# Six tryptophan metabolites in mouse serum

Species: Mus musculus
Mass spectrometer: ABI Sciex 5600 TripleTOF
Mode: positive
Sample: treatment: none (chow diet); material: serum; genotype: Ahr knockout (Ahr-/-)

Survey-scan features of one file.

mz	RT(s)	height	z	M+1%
269.1354	723	1.9e2	-	-
335.2359	725	7.7e2	-	-
323.1831	725	7.4e2	-	-
501.2171	725	3.6e2	-	-
309.2041	725	3.4e2	-	-
603.2934	725	3.2e2	-	-
337.1978	725	3.1e2	-	-
325.1964	725	3.0e2	-	-
55.0071	725	1.5e2	-	-
143.9588	725	1.3e2	-	-
383.2045	728	8.1e2	-	-
527.3000	728	4.8e2	-	-
383.2933	728	4.4e2	-	-
495.3068	728	4.1e2	-	-
313.1453	728	3.8e2	-	-
585.3062	728	3.6e2	-	-
401.3028	728	3.4e2	-	-
643.2891	728	3.2e2	-	-
335.1287	728	3.1e2	-	-
293.1726	728	2.9e2	-	-
182.9618	728	1.4e2	-	-
447.3027	728	1.4e2	-	-
221.1532	730	5.2e2	-	-
455.3154	733	1.0e3	-	-
487.3045	733	4.9e2	-	-
447.3468	733	2.6e2	-	-
333.2043	733	1.8e2	-	-
353.1573	736	9.6e2	-	-
423.1976	736	6.2e2	-	-
548.3527	741	1.1e3	-	-
247.1223	741	8.0e2	-	-
843.5360	741	5.4e2	-	-
622.3091	741	3.1e2	-	-
545.2615	743	9.4e2	-	-
354.1574	743	7.6e2	-	-
345.1456	743	6.8e2	-	-
377.2301	743	5.7e2	-	-
502.2951	746	9.4e2	-	-
498.2816	746	8.7e2	-	-
478.2949	746	8.0e2	-	-
480.2763	746	5.8e2	-	-
489.3145	749	1.1e3	-	-
876.5684	749	8.2e2	-	-
325.1627	749	7.7e2	-	-
604.2972	749	7.6e2	-	-
439.2849	749	7.3e2	-	-
309.2034	749	7.0e2	-	-
126.9620	749	6.6e2	-	-
323.1835	749	5.0e2	-	-
520.3438	749	3.5e2	-	-
501.3181	751	1.4e3	-	-
522.2859	751	1.2e3	-	-
523.2918	751	8.7e2	-	-
447.2595	751	4.4e2	-	-
265.1792	756	7.3e2	-	-
556.3004	756	5.0e2	-	-
467.2810	756	2.2e2	-	-
305.1726	759	4.9e2	-	-
297.1669	759	3.7e2	-	-
354.2499	759	3.6e2	-	-
351.2129	759	3.6e2	-	-
112.9553	759	2.4e2	-	-
283.1897	759	2.4e2	-	-
275.1644	759	2.1e2	-	-
414.3213	762	1.2e3	1	39
643.2848	762	4.6e2	-	-
401.1493	762	4.5e2	-	-
513.3137	762	3.6e2	-	-
221.1532	762	2.8e2	-	-
69.9932	762	2.3e2	-	-
337.1996	764	4.5e2	-	-
295.2288	764	2.6e2	-	-
542.3235	767	1.2e3	-	-
529.2580	767	1.1e3	-	-
527.2987	767	6.3e2	-	-
621.3009	767	4.6e2	-	-
223.1696	767	4.6e2	-	-
433.2416	767	3.6e2	-	-
535.3241	767	3.5e2	-	-
291.1572	767	3.3e2	-	-
447.3089	769	1.2e3	-	-
429.3005	769	7.4e2	-	-
483.2971	769	4.2e2	-	-
335.1251	769	3.2e2	-	-
893.5579	769	2.8e2	-	-
686.9001	769	2.5e2	-	-
350.2535	772	6.6e2	-	-
471.3096	772	5.8e2	-	-
351.2527	772	4.8e2	-	-
311.2213	772	2.7e2	-	-
469.3320	774	9.4e2	-	-
858.5940	774	5.8e2	-	-
363.1818	774	3.7e2	-	-
491.2944	774	3.3e2	-	-
615.3525	777	9.2e2	-	-
550.3391	777	7.8e2	-	-
431.3140	777	7.2e2	-	-
779.5764	777	5.0e2	-	-
806.5688	777	4.4e2	-	-
469.2905	777	4.1e2	-	-
417.3377	780	1.4e3	-	-
480.2834	780	8.6e2	-	-
534.3219	780	7.2e2	-	-
122.0959	780	7.0e2	-	-
351.2099	780	6.5e2	-	-
822.6020	780	6.5e2	-	-
398.1844	780	5.9e2	-	-
589.2363	780	4.4e2	-	-
384.3225	780	4.0e2	-	-
769.5695	780	3.8e2	-	-
361.1961	780	3.4e2	-	-
249.1840	782	1.3e3	-	-
479.2849	782	1.1e3	-	-
307.1885	782	1.1e3	-	-
832.5819	782	6.2e2	-	-
406.3373	782	5.5e2	-	-
466.2887	782	5.1e2	-	-
555.2948	785	1.1e3	-	-
489.3143	785	8.2e2	-	-
443.3136	785	7.6e2	-	-
889.5228	785	3.4e2	-	-
400.3340	787	1.2e3	-	-
833.6454	787	1.1e3	-	-
423.2619	787	1.0e3	-	-
522.3525	787	8.6e2	-	-
876.5766	787	7.7e2	-	-
386.1987	787	7.3e2	-	-
800.6712	787	6.7e2	-	-
397.8337	787	6.5e2	-	-
515.3024	787	6.5e2	-	-
454.2900	787	4.6e2	-	-
508.3706	790	1.4e3	-	-
399.3245	790	1.1e3	-	-
267.1956	790	9.4e2	-	-
478.2879	790	8.4e2	-	-
745.5577	790	8.4e2	-	-
603.2926	790	7.8e2	-	-
816.8210	790	5.6e2	-	-
822.5907	793	9.9e2	-	-
695.4588	793	9.3e2	-	-
877.5768	793	8.3e2	-	-
427.3170	793	5.0e2	-	-
84.9942	793	4.1e2	-	-
539.2822	795	1.1e3	-	-
776.6077	795	8.1e2	-	-
752.5576	798	1.3e3	-	-
293.2116	798	1.3e3	-	-
455.3126	798	1.2e3	-	-
397.3331	798	1.2e3	-	-
507.3614	798	1.1e3	-	-
124.9639	798	9.6e2	-	-
309.2020	798	6.6e2	-	-
321.2044	798	4.6e2	-	-
226.1804	798	3.9e2	-	-
356.2651	800	1.4e3	-	-
319.1602	800	1.4e3	-	-
317.2115	800	1.3e3	-	-
832.5727	800	1.1e3	-	-
908.5110	800	1.0e3	1	78
60.0443	800	4.4e2	-	-
805.5732	803	1.3e3	-	-
833.5877	803	1.1e3	-	-
747.6070	803	9.9e2	-	-
476.3249	803	9.7e2	-	-
546.3529	803	8.0e2	-	-
860.6056	806	1.3e3	-	-
821.6252	806	1.1e3	-	-
83.9965	806	8.6e2	-	-
833.6583	806	8.2e2	-	-
859.5980	808	1.1e3	-	-
423.7641	808	1.1e3	-	-
785.0778	808	8.4e2	-	-
823.6002	811	1.1e3	-	-
784.5879	811	1.1e3	-	-
772.6214	813	1.3e3	-	-
800.6631	813	1.2e3	-	-
816.8291	813	1.1e3	-	-
420.2629	813	1.0e3	-	-
496.3731	813	9.0e2	-	-
876.5697	816	1.3e3	-	-
420.7625	816	1.2e3	2	85
525.3712	816	1.2e3	-	-
798.0890	816	1.1e3	-	-
892.8749	816	9.0e2	-	-
871.8828	816	7.6e2	-	-
720.5848	819	1.2e3	-	-
818.5841	819	1.1e3	-	-
747.6195	821	1.2e3	-	-
876.5902	821	9.7e2	-	-
603.5367	821	8.1e2	-	-
184.0721	821	5.3e2	-	-
338.1713	826	1.1e3	-	-
551.3135	826	8.7e2	-	-
696.4325	831	1.2e3	-	-
820.9651	834	7.3e2	-	-
339.1597	839	1.2e3	-	-
126.9596	839	8.2e2	-	-
439.3231	842	6.8e2	-	-
313.1673	847	1.3e3	-	-
420.7637	847	1.2e3	-	-
